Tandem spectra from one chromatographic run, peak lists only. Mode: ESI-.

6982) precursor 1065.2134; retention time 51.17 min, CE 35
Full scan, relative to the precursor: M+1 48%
	m/z=341.0173 | height=177
	m/z=473.2291 | height=244
	m/z=503.3228 | height=417
	m/z=527.6858 | height=139
	m/z=600.8512 | height=116
	m/z=669.4928 | height=134
	m/z=727.5659 | height=293
	m/z=753.5767 | height=123
	m/z=757.5748 | height=110
	m/z=771.4286 | height=284
	m/z=871.3501 | height=287
	m/z=889.4290 | height=999
	m/z=903.3131 | height=194
	m/z=1003.4641 | height=127
	m/z=1021.1772 | height=134
	m/z=1029.3881 | height=130
	m/z=1046.4324 | height=385
	m/z=1047.4100 | height=269

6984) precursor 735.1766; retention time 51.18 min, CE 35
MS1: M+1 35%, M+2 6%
	m/z=399.3752 | height=54
	m/z=423.2318 | height=49
	m/z=465.3494 | height=62
	m/z=499.2991 | height=65
	m/z=559.4854 | height=358
	m/z=600.8074 | height=46
	m/z=614.9083 | height=177
	m/z=616.5571 | height=62
	m/z=642.5643 | height=60
	m/z=647.3035 | height=359
	m/z=648.7536 | height=91
	m/z=660.1097 | height=94
	m/z=673.2471 | height=137
	m/z=675.4106 | height=85
	m/z=691.1323 | height=999
	m/z=705.2950 | height=61
	m/z=716.6302 | height=285
	m/z=717.3642 | height=802

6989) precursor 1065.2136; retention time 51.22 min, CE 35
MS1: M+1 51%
	m/z=299.2045 | height=119
	m/z=299.9373 | height=149
	m/z=469.3716 | height=261
	m/z=473.1301 | height=341
	m/z=474.2338 | height=999
	m/z=504.2419 | height=151
	m/z=614.0106 | height=185
	m/z=727.6761 | height=188
	m/z=772.4906 | height=226
	m/z=817.5659 | height=124
	m/z=830.6685 | height=328
	m/z=869.1891 | height=200
	m/z=890.3241 | height=324
	m/z=891.4761 | height=162
	m/z=943.7843 | height=200
	m/z=1021.9712 | height=397
	m/z=1047.2275 | height=208
	m/z=1048.4290 | height=521

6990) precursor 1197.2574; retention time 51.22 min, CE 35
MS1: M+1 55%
	m/z=502.8273 | height=448
	m/z=545.4933 | height=147
	m/z=563.3116 | height=185
	m/z=605.2834 | height=999
	m/z=628.4352 | height=429
	m/z=927.0547 | height=195
	m/z=1019.7703 | height=118
	m/z=1021.1978 | height=99
	m/z=1153.5559 | height=210
	m/z=1161.8108 | height=169

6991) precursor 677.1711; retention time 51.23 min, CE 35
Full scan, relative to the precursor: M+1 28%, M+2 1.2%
	m/z=299.1169 | height=39
	m/z=600.3700 | height=52
	m/z=617.2661 | height=175
	m/z=633.2569 | height=999
	m/z=635.2214 | height=114
	m/z=644.2383 | height=105

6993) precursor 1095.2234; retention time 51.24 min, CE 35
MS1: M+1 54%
	m/z=387.3417 | height=73
	m/z=503.1771 | height=999
	m/z=504.1902 | height=734
	m/z=587.9365 | height=141
	m/z=635.6198 | height=68
	m/z=885.4312 | height=182
	m/z=919.4243 | height=738
	m/z=920.1381 | height=837
	m/z=920.7417 | height=498
	m/z=1008.3979 | height=60
	m/z=1035.1465 | height=89
	m/z=1036.2552 | height=112
	m/z=1050.7009 | height=119
	m/z=1051.5094 | height=254
	m/z=1052.4688 | height=288
	m/z=1060.4138 | height=75
	m/z=1077.2170 | height=65
	m/z=1077.9806 | height=126

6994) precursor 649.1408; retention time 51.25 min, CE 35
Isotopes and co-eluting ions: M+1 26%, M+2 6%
	m/z=298.9043 | height=109
	m/z=348.8463 | height=96
	m/z=471.3737 | height=474
	m/z=472.2769 | height=999
	m/z=473.3896 | height=823
	m/z=487.1465 | height=140
	m/z=542.2955 | height=110
	m/z=572.3990 | height=136
	m/z=587.1838 | height=105
	m/z=588.2595 | height=169
	m/z=589.2493 | height=382
	m/z=604.8062 | height=218
	m/z=607.2885 | height=197
	m/z=615.7877 | height=177
	m/z=616.3903 | height=598
	m/z=618.2620 | height=220
	m/z=630.3863 | height=625
	m/z=631.2218 | height=298

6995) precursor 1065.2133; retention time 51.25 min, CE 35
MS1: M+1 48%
	m/z=472.7556 | height=225
	m/z=473.4312 | height=217
	m/z=474.2818 | height=999
	m/z=485.2905 | height=281
	m/z=503.0538 | height=447
	m/z=586.7700 | height=180
	m/z=620.9880 | height=241
	m/z=771.4362 | height=611
	m/z=772.3242 | height=849
	m/z=811.4087 | height=316
	m/z=816.5134 | height=210
	m/z=838.2139 | height=345
	m/z=890.0303 | height=341
	m/z=890.6962 | height=380
	m/z=903.6305 | height=440
	m/z=915.2466 | height=195
	m/z=959.7516 | height=188
	m/z=976.1284 | height=448

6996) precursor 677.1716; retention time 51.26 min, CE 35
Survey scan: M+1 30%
	m/z=600.3560 | height=60
	m/z=617.2868 | height=103
	m/z=633.2126 | height=999
	m/z=635.1720 | height=64
	m/z=644.2051 | height=119
	m/z=645.2852 | height=36

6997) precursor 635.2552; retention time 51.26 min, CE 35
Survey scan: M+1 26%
	m/z=284.0889 | height=35
	m/z=299.1980 | height=153
	m/z=491.2595 | height=999
	m/z=533.3439 | height=569
	m/z=573.2024 | height=106
	m/z=575.2579 | height=47
	m/z=593.3055 | height=37

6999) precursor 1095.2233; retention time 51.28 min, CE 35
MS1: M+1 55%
	m/z=503.2431 | height=280
	m/z=504.2920 | height=286
	m/z=545.2065 | height=39
	m/z=563.3075 | height=61
	m/z=564.2135 | height=47
	m/z=587.0975 | height=58
	m/z=588.1342 | height=128
	m/z=629.8433 | height=174
	m/z=918.8291 | height=193
	m/z=919.4653 | height=738
	m/z=920.3702 | height=999
	m/z=974.9756 | height=48
	m/z=1035.1909 | height=57
	m/z=1051.3573 | height=165
	m/z=1052.5385 | height=517
	m/z=1054.2054 | height=62
	m/z=1077.5876 | height=51
	m/z=1078.3613 | height=251

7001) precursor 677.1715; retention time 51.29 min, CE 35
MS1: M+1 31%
	m/z=600.3632 | height=79
	m/z=617.1636 | height=76
	m/z=633.2515 | height=999
	m/z=635.1679 | height=54
	m/z=644.1738 | height=184
	m/z=645.3214 | height=38

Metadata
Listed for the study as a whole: Petroselinum crispum, blank sample
Mass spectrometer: LTQ-FT (Thermo Fisher Scientific)
This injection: organism: Petroselinum crispum; tissue: shoot; treatment: greenhouse grown; cultivar: Paramount
Project: LC-MS analysis of parsley
